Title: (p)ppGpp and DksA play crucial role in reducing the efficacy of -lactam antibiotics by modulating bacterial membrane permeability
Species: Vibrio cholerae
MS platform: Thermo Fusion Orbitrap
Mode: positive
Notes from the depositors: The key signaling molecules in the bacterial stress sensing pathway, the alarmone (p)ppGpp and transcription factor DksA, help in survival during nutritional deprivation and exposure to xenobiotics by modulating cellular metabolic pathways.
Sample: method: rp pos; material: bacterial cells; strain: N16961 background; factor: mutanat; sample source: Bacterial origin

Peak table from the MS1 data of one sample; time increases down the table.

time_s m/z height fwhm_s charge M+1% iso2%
719 393.2976 2.6e4 27 1 30 -
719 206.1023 1.5e4 36 - - -
719 199.0941 1.0e4 30 - - -
719 121.9887 9.4e3 18 - - -
719 175.9852 9.3e3 32 - - -
719 371.1742 8.2e3 41 - - -
720 441.2976 4.3e4 73 - - -
720 144.9809 1.9e4 32 - - -
720 319.1418 8.2e3 28 - - -
720 449.3603 6.0e3 48 - - -
720 247.0854 5.8e3 21 - - -
722 158.9630 3.5e4 32 - - -
722 135.0322 3.3e4 51 - - -
722 120.9788 3.2e4 35 - - -
722 157.0836 3.0e4 78 - - -
722 161.0937 3.0e4 64 - - -
722 359.2105 2.5e4 34 - - -
722 174.9756 2.3e4 37 - - -
722 160.9600 1.8e4 36 - - -
722 176.9744 1.6e4 34 - - -
722 103.0068 1.5e4 25 - - -
722 167.0227 1.4e4 36 - - -
722 153.0052 1.3e4 28 - - -
722 118.9903 9.8e3 30 - - -
722 482.3241 7.9e3 7 - - -
722 102.0093 7.1e3 39 - - -
724 142.9494 3.9e4 36 - - -
724 103.9782 3.6e4 41 - - -
724 255.0588 3.2e4 43 - - -
724 70.9806 2.7e4 37 - - -
724 144.9482 2.7e4 36 - - -
724 153.0071 1.8e4 32 - - -
724 345.1949 1.7e4 28 - - -
724 162.9588 1.3e4 30 - - -
724 138.9894 1.2e4 34 - - -
724 121.0174 1.2e4 25 - - -
724 88.9527 1.1e4 32 - - -
724 181.0020 1.0e4 34 - - -
724 166.0023 9.9e3 18 - - -
724 317.1272 9.6e3 34 - - -
724 131.9615 9.0e3 30 - - -
724 175.0359 8.5e3 37 - - -
724 85.9632 6.7e3 16 - - -
724 152.9472 6.7e3 25 - - -
724 120.0269 5.8e3 23 - - -
724 107.0017 5.7e3 11 - - -
724 295.2244 5.4e3 9 - - -
724 232.9283 5.2e3 11 - - -
724 220.9348 4.8e3 14 - - -
726 184.0580 4.4e4 37 - - -
726 172.9787 3.8e4 23 - - -
726 88.9911 3.2e4 37 - - -
726 134.0354 3.1e4 51 - - -
726 277.0959 1.5e4 32 - - -
726 442.3010 1.2e4 53 - - -
726 241.2048 8.4e3 11 - - -
726 263.9341 7.4e3 11 - - -
726 171.1013 7.0e3 16 - - -
726 239.0891 6.4e3 21 - - -
726 131.0017 6.2e3 32 - - -
726 90.9768 5.7e3 20 - - -
726 144.1020 5.2e3 78 - - -
726 277.2139 5.1e3 57 - - -
726 195.1013 4.8e3 20 - - -
728 148.9758 3.9e4 25 - - -
728 140.0319 1.5e4 59 - - -
728 107.9669 1.4e4 62 - - -
728 141.0910 1.1e4 20 - - -
728 118.9820 9.3e3 39 - - -
728 197.1148 8.5e3 55 - - -
728 137.0296 8.4e3 37 - - -
728 313.1987 7.9e3 25 - - -
728 236.9151 7.5e3 20 - - -
728 271.0327 7.2e3 27 - - -
728 255.1357 6.9e3 39 - - -
728 207.0628 6.0e3 18 - - -
729 240.1651 1.7e4 50 - - -
729 167.1066 1.2e4 30 - - -
729 219.0276 9.9e3 34 - - -
729 302.1444 9.2e3 51 - - -
729 246.9439 9.0e3 30 - - -
729 165.0887 6.8e3 69 - - -
729 143.9505 5.8e3 20 - - -
729 252.9612 5.7e3 18 - - -
729 457.2716 5.3e3 37 - - -
729 224.9663 4.8e3 21 - - -
729 195.0992 4.8e3 18 - - -
729 164.9468 4.3e3 9 - - -
731 255.1721 2.7e4 46 - - -
731 183.0999 6.0e3 67 - - -
731 154.9557 5.9e3 55 - - -
731 267.2320 4.5e3 20 - - -
731 225.1462 4.4e3 37 - - -
733 221.1536 4.7e4 32 - - -
733 129.0303 2.4e4 177 - - -
733 113.0190 1.6e4 35 - - -
733 299.1983 1.3e4 35 - - -
733 325.1776 1.0e4 44 - - -
733 134.0379 1.0e4 28 - - -
733 192.0085 7.2e3 48 - - -
733 133.9601 5.8e3 41 - - -
733 175.0278 5.1e3 12 - - -
733 206.0668 4.6e3 9 - - -
735 141.0139 3.9e4 41 - - -
735 148.9758 3.6e4 14 - - -
735 123.0034 2.8e4 34 - - -
735 120.0198 1.4e4 60 - - -
735 80.9480 1.1e4 67 - - -
735 318.1588 6.7e3 28 - - -
735 187.0014 5.8e3 12 - - -
735 117.1023 5.5e3 14 - - -
735 203.1431 4.9e3 39 - - -
735 200.0320 4.7e3 14 - - -
736 313.2140 2.0e4 41 - - -
736 159.9823 1.2e4 48 - - -
736 175.9885 6.5e3 41 - - -
736 207.1356 6.0e3 14 - - -
736 167.0679 4.5e3 14 - - -
738 205.0119 1.6e4 46 - - -
738 469.0991 6.3e3 87 - - -
738 237.1461 5.8e3 34 - - -
738 250.2013 4.2e3 20 - - -
740 151.0750 4.7e3 11 - - -
742 157.9779 5.0e3 14 - - -
742 118.0945 4.0e3 34 - - -
743 213.0006 9.6e3 44 - - -
743 79.0544 4.5e3 18 - - -
743 158.0813 4.5e3 27 - - -
743 270.2510 4.0e3 25 - - -
743 151.0065 3.7e3 20 - - -
745 167.1066 1.3e4 14 - - -
745 181.0495 5.5e3 23 - - -
745 128.1071 5.3e3 73 - - -
745 317.1151 5.1e3 27 - - -
745 178.9638 3.7e3 7 - - -
747 136.9896 1.9e4 75 - - -
747 104.0707 5.2e3 37 - - -
747 129.0543 5.1e3 28 - - -
747 209.1148 3.9e3 12 - - -
747 199.0214 3.9e3 11 - - -
749 135.0233 2.9e4 53 - - -
749 219.1744 2.1e4 108 1 21 -
749 172.9788 1.1e4 12 - - -
749 241.2049 9.0e3 34 - - -
749 171.1016 7.4e3 28 - - -
749 273.2061 5.3e3 101 - - -
749 303.2018 4.6e3 25 - - -
749 267.1957 4.1e3 18 - - -
751 477.1464 3.0e4 85 1 30 -
751 148.9758 2.7e4 11 - - -
751 217.0319 1.2e4 41 - - -
751 196.0029 9.0e3 75 - - -
751 173.9615 4.3e3 35 - - -
751 223.0966 4.2e3 20 - - -
751 125.1326 3.9e3 11 - - -
752 139.0546 1.0e4 44 - - -
752 352.2824 4.9e3 25 - - -
752 295.0093 4.5e3 23 - - -
752 175.1114 4.2e3 50 - - -
752 95.0605 4.1e3 27 - - -
754 279.2724 4.8e3 32 - - -
754 314.2772 4.4e3 46 - - -
754 428.3818 4.2e3 30 - - -
754 286.9324 3.4e3 14 - - -
754 224.0670 2.9e3 12 - - -
756 149.9974 1.5e4 66 - - -
756 150.0059 1.3e4 57 - - -
756 107.0285 7.1e3 62 - - -
756 231.0112 7.0e3 48 - - -
756 234.9462 6.4e3 76 - - -
756 274.9388 4.8e3 23 - - -
756 159.1129 4.6e3 34 - - -
756 139.0503 4.4e3 41 - - -
756 199.9845 4.2e3 21 - - -
758 148.9758 3.0e4 14 - - -
758 268.9218 4.4e3 16 - - -
758 141.0659 4.4e3 14 - - -
758 521.1360 4.1e3 14 - - -
758 247.1121 4.0e3 14 - - -
758 181.0839 4.0e3 50 - - -
758 137.0591 3.7e3 14 - - -
758 218.1833 3.0e3 14 - - -
759 305.1904 6.8e3 51 - - -
759 158.0029 5.3e3 25 - - -
759 136.0758 4.6e3 37 - - -
761 81.0530 5.2e3 51 - - -
761 217.1435 3.5e3 12 - - -
763 168.0080 1.0e4 73 - - -
763 151.9746 5.5e3 64 - - -
763 195.1224 4.9e3 19 - - -
763 191.1794 3.9e3 23 - - -
765 183.1015 1.0e4 62 - - -
765 158.1257 4.7e3 34 - - -
765 195.0998 4.5e3 34 - - -
765 221.1173 4.3e3 16 - - -
765 292.2200 3.3e3 16 - - -
767 194.1468 5.2e3 62 - - -
767 133.9662 4.5e3 14 - - -
768 100.1122 7.3e3 30 - - -
768 280.0967 4.7e3 34 - - -
